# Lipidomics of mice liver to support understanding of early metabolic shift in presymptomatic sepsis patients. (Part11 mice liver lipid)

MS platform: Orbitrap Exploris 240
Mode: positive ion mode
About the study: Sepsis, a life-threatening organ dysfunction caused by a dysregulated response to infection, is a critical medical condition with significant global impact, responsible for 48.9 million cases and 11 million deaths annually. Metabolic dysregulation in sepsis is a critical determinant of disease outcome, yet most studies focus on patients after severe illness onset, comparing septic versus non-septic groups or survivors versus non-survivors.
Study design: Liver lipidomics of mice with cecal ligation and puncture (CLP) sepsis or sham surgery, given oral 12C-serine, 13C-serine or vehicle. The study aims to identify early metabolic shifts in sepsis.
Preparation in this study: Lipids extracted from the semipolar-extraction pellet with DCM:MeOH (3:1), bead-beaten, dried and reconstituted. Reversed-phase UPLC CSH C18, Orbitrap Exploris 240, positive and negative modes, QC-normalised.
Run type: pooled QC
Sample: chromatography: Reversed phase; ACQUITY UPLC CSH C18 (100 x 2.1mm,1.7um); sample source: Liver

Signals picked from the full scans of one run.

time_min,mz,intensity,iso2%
13.79,1402.302,5.7e5,-
13.80,693.687,1.4e6,-
13.80,1199.137,1.1e6,-
13.80,1086.282,8.9e5,103
13.80,628.195,5.2e5,-
13.82,642.580,3.7e6,13
13.82,594.582,3.5e6,-
13.82,616.564,2.1e6,-
13.82,602.587,2.0e6,-
13.82,576.571,1.4e6,-
13.82,774.601,7.1e5,-
13.82,300.145,6.0e5,-
13.82,1100.302,5.3e5,-
13.82,1358.305,4.5e5,-
13.82,482.405,3.6e5,-
13.83,1109.400,4.3e6,54
13.83,1108.398,3.8e6,-
13.83,1244.122,1.7e6,41
13.83,1370.165,1.4e6,-
13.83,1428.227,1.4e6,-
13.83,1197.138,7.7e5,-
13.83,1426.226,7.7e5,-
13.83,667.671,7.1e5,-
13.83,868.680,5.3e5,-
13.84,1278.223,5.1e6,-
13.84,1258.107,3.1e6,87
13.84,1218.256,2.9e6,-
13.84,1142.220,2.8e6,86
13.84,815.699,2.5e6,18
13.84,810.682,2.2e6,21
13.84,832.663,2.0e6,-
13.84,1041.248,1.7e6,45
13.84,1117.334,1.6e6,-
13.84,1039.250,1.5e6,-
13.84,842.663,1.1e6,-
13.84,1198.139,1.0e6,-
13.84,951.200,8.9e5,-
13.84,950.199,8.4e5,-
13.84,1114.190,7.4e5,-
13.84,1085.184,7.2e5,-
13.84,696.240,7.0e5,-
13.84,1461.212,6.8e5,-
13.84,1174.286,6.5e5,-
13.84,1200.137,6.1e5,-
13.84,1083.185,6.1e5,-
13.84,1095.216,5.3e5,-
13.84,776.233,4.8e5,-
13.84,1307.257,4.5e5,-
13.84,1273.248,4.4e5,-
13.84,1248.289,4.4e5,-
13.84,1432.228,3.7e5,-
13.85,1270.264,2.5e6,37
13.85,1257.106,2.4e6,-
13.85,1159.363,2.3e6,54
13.85,1158.363,1.9e6,-
13.85,1203.227,1.7e6,-
13.85,1263.193,1.7e6,-
13.85,1105.317,1.4e6,-
13.85,1202.227,1.3e6,-
13.85,1262.192,1.2e6,-
13.85,765.576,5.0e5,-
13.85,1101.302,4.7e5,-
13.85,1099.217,4.2e5,-
13.85,964.781,3.6e5,-
13.86,664.588,5.1e6,21
13.86,669.543,2.7e6,-
13.86,784.666,2.3e6,-
13.86,806.648,1.8e6,-
13.86,685.517,1.1e6,-
13.86,1322.328,9.5e5,-
13.86,526.431,4.3e5,-
13.86,950.802,4.3e5,-
13.86,1313.303,4.0e5,-
13.87,1444.382,4.4e6,-
13.87,1054.219,3.6e6,71
13.87,1286.271,2.5e6,-
13.87,1068.239,1.5e6,103
13.87,1052.208,1.4e6,-
13.87,789.684,1.0e6,-
13.87,1334.222,5.1e5,-
13.88,698.255,3.5e6,50
13.88,1209.278,1.4e6,-
13.88,565.567,4.7e5,-
13.88,665.461,4.3e5,-
13.89,719.702,2.4e6,-
13.89,628.603,2.4e6,-
13.89,1327.315,7.0e5,-
13.90,620.598,3.0e6,-
13.90,642.580,2.8e6,-
13.90,1355.253,1.8e6,-
13.91,1117.341,2.9e6,-
13.91,1388.287,1.4e6,-
13.92,203.086,5.6e6,-
13.92,299.062,5.4e6,-
13.92,1224.199,5.2e6,-
13.92,1221.109,4.6e6,-
13.92,1088.321,3.4e6,-
13.92,1139.255,2.6e6,-
13.92,305.342,2.3e6,-
13.92,445.120,2.2e6,-
